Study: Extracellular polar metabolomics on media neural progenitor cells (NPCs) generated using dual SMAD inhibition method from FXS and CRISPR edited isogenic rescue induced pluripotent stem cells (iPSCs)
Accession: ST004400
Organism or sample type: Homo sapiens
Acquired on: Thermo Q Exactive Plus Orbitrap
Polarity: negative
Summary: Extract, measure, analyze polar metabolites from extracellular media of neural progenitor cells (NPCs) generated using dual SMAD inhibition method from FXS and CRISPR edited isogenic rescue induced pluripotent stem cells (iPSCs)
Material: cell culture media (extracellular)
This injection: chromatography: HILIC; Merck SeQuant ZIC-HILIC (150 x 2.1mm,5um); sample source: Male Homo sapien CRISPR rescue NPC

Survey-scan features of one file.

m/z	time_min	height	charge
133.051	3.80	8.7e5	-
325.185	3.94	8.8e5	-
106.040	3.96	9.7e6	-
134.046	3.99	6.4e6	-
136.990	3.99	8.7e5	-
131.035	3.99	8.3e5	-
131.035	4.04	1.0e6	1
133.051	4.04	8.8e5	-
154.946	4.08	2.0e6	-
89.023	4.11	1.8e6	-
94.979	4.16	1.0e7	-
92.974	4.16	5.2e6	-
154.946	4.16	2.1e6	-
131.035	4.16	1.2e6	-
92.974	4.23	1.9e7	-
220.101	4.23	4.2e6	-
94.971	4.25	1.0e7	-
125.023	4.25	1.2e6	-
106.040	4.28	1.3e7	-
89.023	4.28	1.9e6	-
121.051	4.28	1.6e6	-
87.007	4.28	1.5e6	-
148.051	4.28	1.2e6	1
131.035	4.28	1.2e6	1
120.056	4.28	1.1e6	-
122.035	4.28	1.0e6	-
163.062	4.28	1.0e6	-
133.051	4.28	9.8e5	-
159.067	4.28	9.2e5	-
186.078	4.28	8.2e5	1
90.008	4.28	8.1e5	-
99.019	4.28	7.5e5	-
92.974	4.32	3.7e7	1
110.974	4.35	3.5e6	-
75.007	4.37	3.1e6	-
128.932	4.39	1.5e6	-
133.051	4.42	9.6e5	-
124.050	4.42	8.0e5	-
145.051	4.44	2.6e6	1
91.029	4.44	1.6e6	-
218.103	4.49	1.3e7	1
131.034	4.49	1.3e6	1
89.023	4.51	1.8e6	-
125.023	4.51	1.3e6	-
94.979	4.54	1.1e7	-
161.045	4.54	3.7e6	-
82.953	4.59	2.1e6	-
89.023	4.59	1.8e6	-
131.035	4.59	8.4e5	-
84.950	4.59	7.4e5	-
131.034	4.71	9.0e5	-
94.979	4.73	1.2e7	-
134.046	4.73	7.3e6	-
125.023	4.73	1.4e6	-
111.019	4.80	9.0e5	-
131.034	4.80	8.5e5	-
164.071	4.82	3.4e7	1
338.037	4.82	2.3e6	1
237.124	4.82	1.1e6	1
147.044	4.85	1.5e6	1
133.051	4.85	8.8e5	-
94.979	4.90	1.3e7	-
89.023	4.94	4.4e6	-
125.023	4.94	1.2e6	-
192.087	4.99	8.1e5	-
232.924	5.04	1.6e6	-
172.957	5.06	7.4e6	-
173.957	5.06	7.8e5	-
91.029	5.09	1.4e6	-
118.040	5.09	1.1e6	-
133.051	5.09	8.0e5	-
90.026	5.11	3.6e6	-
154.946	5.11	3.0e6	-
156.962	5.11	2.1e6	-
161.045	5.13	3.9e6	-
251.071	5.14	1.2e6	1
94.979	5.16	1.6e7	-
134.046	5.16	7.2e6	-
76.969	5.16	4.4e6	-
89.023	5.18	9.9e7	-
125.023	5.18	1.4e6	-
187.041	5.21	1.7e6	1
89.023	5.25	8.6e7	-
107.035	5.25	5.2e6	-
131.090	5.25	2.0e6	-
83.024	5.25	2.0e6	-
133.051	5.25	7.5e5	-
161.045	5.28	3.7e6	-
146.965	5.28	1.2e6	-
126.935	5.30	1.4e6	-
130.086	5.33	3.4e7	1
209.948	5.35	4.3e6	1
411.057	5.37	1.0e6	1
128.034	5.40	3.3e6	-
89.023	5.42	3.2e7	-
79.955	5.47	3.6e6	-
125.023	5.47	1.6e6	-
122.974	5.49	1.2e6	-
80.964	5.49	7.4e5	-
237.053	5.52	1.4e6	-
235.076	5.54	2.0e6	-
131.034	5.54	1.9e6	-
237.125	5.54	1.1e6	-
236.978	5.54	1.0e6	-
76.969	5.56	4.5e6	-
237.071	5.56	2.0e6	-
237.060	5.56	9.8e5	-
237.091	5.61	1.1e9	1
475.190	5.61	1.5e8	1
238.089	5.61	5.5e6	-
129.037	5.61	2.3e6	-
713.290	5.61	1.2e6	1
951.389	5.61	7.5e5	-
89.023	5.63	1.0e7	-
237.101	5.64	4.5e6	-
475.226	5.64	1.0e6	-
475.219	5.64	8.3e5	-
128.034	5.65	3.9e7	-
237.081	5.65	9.4e6	-
79.955	5.65	7.1e6	-
478.189	5.65	2.6e6	-
497.173	5.65	2.5e6	-
237.128	5.65	1.9e6	-
237.115	5.65	1.8e6	-
237.104	5.66	6.5e6	-
237.206	5.68	1.5e6	-
106.040	5.70	1.6e7	1
83.024	5.70	5.2e6	-
109.039	5.70	4.4e6	-
122.975	5.70	3.7e6	-
145.051	5.70	3.4e6	-
237.107	5.70	2.9e6	-
82.028	5.70	1.7e6	-
236.973	5.70	1.6e6	-
92.024	5.70	1.5e6	-
136.050	5.70	1.3e6	-
105.044	5.70	1.3e6	-
148.051	5.70	1.3e6	-
120.055	5.70	1.2e6	-
122.035	5.70	1.1e6	-
163.061	5.70	1.0e6	-
123.055	5.70	9.9e5	-
113.023	5.70	8.9e5	-
133.051	5.70	7.6e5	-
74.023	5.70	7.4e5	-
237.125	5.73	1.1e6	-
161.045	5.75	4.0e6	-
148.043	5.77	4.0e6	1
79.955	5.77	2.6e6	-
259.073	5.78	1.1e6	1
94.979	5.84	1.9e7	-
134.046	5.84	7.3e6	-
203.082	5.84	3.3e6	1
75.007	5.84	1.4e6	-
133.013	5.87	7.9e5	-
76.969	5.89	6.2e6	-
125.023	5.94	1.6e6	-
89.023	5.96	7.5e6	-
83.024	5.96	2.6e6	-
154.946	5.96	1.4e6	-
91.029	5.96	1.3e6	-
82.028	5.96	1.2e6	-
136.050	5.96	9.0e5	-
101.023	5.96	7.4e5	-
133.051	5.96	7.4e5	-
411.057	5.96	5.4e6	1
124.990	5.98	1.7e6	-
94.979	6.01	2.5e7	-
76.969	6.01	7.2e6	-
489.034	6.06	1.9e6	1
154.946	6.08	3.2e6	-
94.979	6.13	2.4e7	-
134.046	6.13	8.0e6	-
113.023	6.13	8.3e5	-
107.035	6.17	5.7e6	-
154.946	6.17	4.2e6	-
91.029	6.17	1.1e6	-
118.040	6.17	1.0e6	-
133.051	6.17	7.6e5	-
96.976	6.22	9.2e5	-
76.969	6.27	6.7e6	-
126.935	6.27	1.1e6	-
101.023	6.29	7.9e5	-
154.946	6.32	4.9e6	-
91.029	6.39	1.3e6	-
133.051	6.39	7.8e5	-
76.969	6.41	5.9e6	-
125.023	6.41	1.6e6	-
166.053	6.41	1.4e6	-
94.979	6.44	2.4e7	-
116.070	6.46	3.4e7	1
113.023	6.46	8.9e5	-
122.975	6.49	4.2e6	-
106.980	6.49	8.4e5	-
154.946	6.56	4.9e6	-
96.976	6.56	8.7e5	-
94.979	6.58	2.4e7	-
125.023	6.60	1.6e6	-
113.023	6.60	8.1e5	-
91.029	6.63	1.1e6	-
